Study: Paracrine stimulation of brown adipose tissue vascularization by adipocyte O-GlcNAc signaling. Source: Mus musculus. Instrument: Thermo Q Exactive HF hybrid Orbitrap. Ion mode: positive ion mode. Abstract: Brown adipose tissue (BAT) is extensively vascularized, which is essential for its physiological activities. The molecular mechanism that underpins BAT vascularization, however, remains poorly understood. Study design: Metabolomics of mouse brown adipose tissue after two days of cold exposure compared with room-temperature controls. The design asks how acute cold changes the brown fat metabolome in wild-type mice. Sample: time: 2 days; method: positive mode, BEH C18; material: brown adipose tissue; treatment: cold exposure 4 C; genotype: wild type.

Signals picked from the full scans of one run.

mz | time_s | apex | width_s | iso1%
245.115 | 760 | 4.8e5 | 12 | -
165.988 | 760 | 4.6e5 | 13 | -
171.990 | 760 | 4.6e5 | 16 | -
184.996 | 760 | 4.4e5 | 16 | -
176.989 | 760 | 3.9e5 | 16 | -
207.016 | 760 | 3.7e5 | 14 | -
124.973 | 760 | 3.6e5 | 15 | -
134.981 | 760 | 3.6e5 | 15 | -
117.982 | 760 | 3.6e5 | 7 | -
74.097 | 760 | 3.4e5 | 39 | -
137.955 | 760 | 3.3e5 | 16 | -
118.964 | 761 | 1.7e6 | 16 | -
99.969 | 761 | 1.7e6 | 17 | -
175.988 | 761 | 1.4e6 | 14 | -
117.980 | 761 | 9.2e5 | 19 | -
107.972 | 761 | 6.3e5 | 17 | -
139.988 | 761 | 6.0e5 | 15 | -
110.957 | 761 | 3.3e5 | 17 | -
116.972 | 761 | 4.1e6 | 18 | -
152.969 | 761 | 4.1e6 | 19 | -
161.970 | 761 | 2.6e6 | 17 | -
127.956 | 761 | 2.5e6 | 15 | -
118.968 | 761 | 1.5e6 | 18 | -
126.968 | 761 | 1.3e6 | 17 | -
106.944 | 761 | 1.1e6 | 18 | -
114.956 | 761 | 9.4e5 | 17 | -
116.960 | 761 | 7.8e5 | 15 | -
115.964 | 761 | 5.7e5 | 18 | -
132.062 | 761 | 4.7e5 | 10 | -
102.954 | 761 | 3.9e5 | 16 | -
119.975 | 761 | 3.7e5 | 18 | -
140.996 | 761 | 3.5e5 | 18 | -
108.959 | 762 | 2.3e6 | 17 | -
154.965 | 762 | 1.6e6 | 19 | -
565.567 | 762 | 1.3e6 | 6 | 35
191.972 | 762 | 5.9e5 | 13 | -
160.990 | 762 | 5.5e5 | 15 | -
205.988 | 762 | 1.9e6 | 13 | -
115.015 | 762 | 8.9e5 | 13 | -
160.983 | 762 | 6.1e5 | 15 | -
